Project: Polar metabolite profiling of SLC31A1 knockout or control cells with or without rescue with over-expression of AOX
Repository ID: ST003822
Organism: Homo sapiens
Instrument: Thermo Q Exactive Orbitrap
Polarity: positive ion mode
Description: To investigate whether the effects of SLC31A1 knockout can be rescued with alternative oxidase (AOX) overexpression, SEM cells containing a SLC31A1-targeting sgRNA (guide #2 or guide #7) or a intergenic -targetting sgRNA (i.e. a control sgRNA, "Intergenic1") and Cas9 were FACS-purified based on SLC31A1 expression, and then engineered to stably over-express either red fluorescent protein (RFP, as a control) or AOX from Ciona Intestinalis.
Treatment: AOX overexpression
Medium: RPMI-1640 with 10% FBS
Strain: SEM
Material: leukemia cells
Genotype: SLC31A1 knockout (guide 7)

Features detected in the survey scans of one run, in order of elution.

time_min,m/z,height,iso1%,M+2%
7.86,194.085,9.5e4,-,-
7.86,330.047,9.0e4,-,-
7.86,384.091,8.9e4,-,-
7.86,347.003,8.2e4,-,-
7.86,352.123,7.5e4,-,-
7.86,308.097,5.0e4,-,-
7.86,179.034,3.9e4,-,-
7.88,221.065,2.3e5,-,-
7.88,328.103,2.1e5,-,-
7.88,333.059,2.0e5,-,-
7.88,216.050,1.8e5,-,-
7.88,400.124,1.5e5,-,-
7.88,196.060,1.3e5,-,-
7.88,230.066,1.2e5,-,-
7.88,154.044,1.1e5,-,-
7.88,229.082,1.1e5,-,-
7.88,332.063,1.0e5,-,-
7.88,337.019,7.9e4,-,-
7.88,264.088,6.9e4,-,-
7.88,148.097,6.9e4,-,-
7.88,374.107,6.8e4,-,-
7.88,354.101,6.6e4,-,-
7.88,221.085,5.9e4,-,-
7.88,263.025,5.1e4,-,-
7.88,760.576,4.4e4,-,-
7.91,297.097,2.2e5,-,-
7.91,302.052,2.1e5,-,-
7.91,385.127,2.0e5,25,-
7.91,247.129,1.5e5,-,-
7.91,325.030,1.4e5,-,-
7.91,178.035,1.4e5,-,-
7.91,362.107,1.4e5,-,-
7.91,306.129,1.4e5,-,-
7.91,471.112,1.3e5,-,-
7.91,178.123,1.1e5,-,-
7.91,281.067,9.7e4,-,-
7.91,502.121,8.1e4,-,-
7.91,603.072,8.0e4,-,-
7.91,157.050,7.1e4,-,-
7.91,447.072,6.1e4,-,-
7.93,186.076,1.9e5,-,-
7.93,319.022,1.8e5,-,-
7.93,233.085,1.1e5,-,-
7.93,305.001,1.1e5,-,-
7.93,140.071,8.4e4,-,-
7.93,264.107,8.2e4,-,-
7.93,430.090,6.5e4,-,-
7.93,582.126,6.2e4,-,-
7.93,180.087,6.1e4,-,-
7.93,346.112,5.7e4,-,-
7.93,195.088,5.0e4,-,-
7.93,192.064,4.5e4,-,-
7.96,719.053,2.8e5,-,-
7.96,444.055,2.0e5,-,-
7.96,192.043,2.0e5,-,-
7.96,192.041,1.7e5,-,-
7.96,499.056,1.7e5,-,-
7.96,707.070,1.4e5,-,-
7.96,366.114,1.3e5,-,-
7.96,329.086,1.1e5,-,-
7.96,413.062,1.1e5,-,-
7.96,391.052,9.5e4,-,-
7.96,497.060,9.5e4,-,-
7.96,494.150,7.9e4,-,-
7.96,140.011,7.1e4,-,-
7.96,191.980,6.1e4,-,-
7.96,273.072,5.5e4,-,-
7.96,182.045,5.3e4,-,-
7.96,208.061,4.6e4,-,-
7.98,336.052,2.6e5,-,-
7.98,173.021,2.5e5,-,-
7.98,446.052,2.2e5,-,-
7.98,98.984,1.7e5,-,-
7.98,177.043,1.6e5,-,-
7.98,342.043,1.5e5,-,-
7.98,179.041,1.5e5,-,-
7.98,285.047,1.4e5,-,-
7.98,448.049,1.2e5,-,-
7.98,501.053,1.2e5,-,-
7.98,721.050,1.2e5,-,-
7.98,335.096,1.1e5,-,-
7.98,283.049,9.1e4,-,-
7.98,143.045,6.6e4,-,-
7.98,199.071,6.0e4,-,-
8.01,307.065,3.1e5,-,-
8.01,218.066,2.8e5,-,-
8.01,160.024,2.3e5,-,-
8.01,160.060,2.1e5,-,-
8.01,215.055,1.9e5,-,-
8.01,208.082,1.8e5,-,-
8.01,214.032,1.7e5,-,-
8.01,810.128,1.7e5,31,-
8.01,258.060,1.5e5,-,-
8.01,185.045,1.5e5,-,-
8.01,387.089,1.5e5,-,-
8.01,206.066,1.5e5,-,-
8.01,566.132,1.4e5,-,-
8.01,315.080,1.4e5,-,-
8.01,351.009,1.3e5,-,-
8.01,227.103,1.2e5,-,-
8.01,246.061,1.2e5,-,-
8.01,482.094,1.2e5,-,-
8.01,285.013,1.1e5,-,-
8.01,344.089,1.0e5,-,-
8.01,264.071,9.6e4,-,-
8.01,239.066,9.6e4,-,-
8.01,200.017,9.3e4,-,-
8.01,139.039,9.0e4,-,-
8.01,158.081,8.2e4,-,-
8.01,491.101,7.5e4,-,-
8.01,318.080,7.2e4,-,-
8.01,205.068,6.9e4,-,-
8.01,330.102,5.9e4,-,-
8.01,413.047,5.7e4,-,-
8.01,360.091,5.6e4,-,-
8.01,554.131,5.4e4,-,-
8.01,162.040,5.3e4,-,-
8.01,143.034,5.2e4,-,-
8.01,226.071,4.7e4,-,-
8.03,190.071,2.9e5,-,-
8.03,173.056,2.7e5,-,-
8.03,156.029,2.7e5,-,-
8.03,210.061,2.1e5,-,-
8.03,168.011,1.8e5,-,-
8.03,336.072,1.7e5,-,-
8.03,304.065,1.6e5,-,-
8.03,147.029,1.6e5,-,-
8.03,287.076,1.5e5,-,-
8.03,167.034,1.3e5,-,-
8.03,150.076,1.1e5,-,-
8.03,200.055,1.1e5,-,-
8.03,124.039,1.1e5,-,-
8.03,345.041,1.0e5,-,-
8.03,338.071,7.1e4,-,-
8.03,378.101,6.9e4,-,-
8.03,602.155,6.9e4,-,-
8.03,140.034,6.5e4,-,-
8.03,193.047,6.5e4,-,-
8.03,129.018,6.4e4,-,-
8.03,312.037,6.2e4,-,-
8.03,292.113,6.0e4,-,-
8.03,298.112,5.9e4,-,-
8.03,353.086,5.7e4,-,-
8.03,168.066,5.7e4,-,-
8.03,194.102,4.5e4,-,-
8.06,308.078,3.2e5,-,-
8.06,235.092,3.1e5,-,-
8.06,407.081,2.0e5,-,-
8.06,233.066,1.9e5,-,-
8.06,142.050,1.9e5,-,-
8.06,333.080,1.8e5,-,-
8.06,174.076,1.6e5,-,-
8.06,290.055,1.4e5,-,-
8.06,410.072,1.3e5,-,-
8.06,146.045,1.2e5,-,-
8.06,242.066,1.1e5,-,-
8.06,176.055,1.0e5,-,-
8.06,144.029,8.8e4,-,-
8.06,307.081,8.5e4,-,-
8.06,322.112,7.6e4,-,-
8.06,340.086,5.9e4,-,-
8.06,291.082,5.6e4,-,-
8.06,158.045,5.2e4,-,-
8.06,234.061,4.8e4,-,-
8.06,343.043,4.6e4,-,-
8.08,313.033,2.4e5,-,-
8.08,364.067,8.4e4,-,-
8.08,319.046,6.6e4,-,-
8.08,363.070,5.4e4,-,-
8.08,406.097,4.6e4,-,-
8.08,259.092,4.6e4,-,-
8.08,277.074,4.5e4,-,-
8.11,216.087,2.1e5,-,-
8.11,303.068,2.0e5,-,-
8.11,380.117,1.7e5,-,-
8.11,90.055,1.4e5,-,-
8.11,331.064,9.1e4,-,-
8.11,245.113,7.3e4,-,-
8.11,257.066,7.1e4,-,-
8.11,327.079,6.5e4,-,-
8.11,326.107,5.3e4,-,-
8.11,151.039,4.9e4,-,-
8.11,138.076,4.4e4,-,-
8.13,273.058,1.8e5,-,-
8.13,321.092,1.3e5,-,-
8.13,148.097,7.0e4,-,-
8.13,170.045,6.9e4,-,-
8.13,251.051,5.7e4,-,-
8.13,352.086,5.6e4,-,-
8.13,516.118,5.3e4,-,-
8.13,414.048,5.2e4,-,-
8.13,363.053,4.4e4,-,-
8.13,393.290,4.1e4,-,-
8.16,106.086,2.0e5,-,-
8.16,386.128,6.9e4,-,-
8.16,341.027,6.8e4,-,-
8.16,356.118,5.8e4,-,-
8.16,123.989,5.4e4,-,-
8.16,335.058,5.1e4,-,-
8.16,157.134,5.0e4,-,-
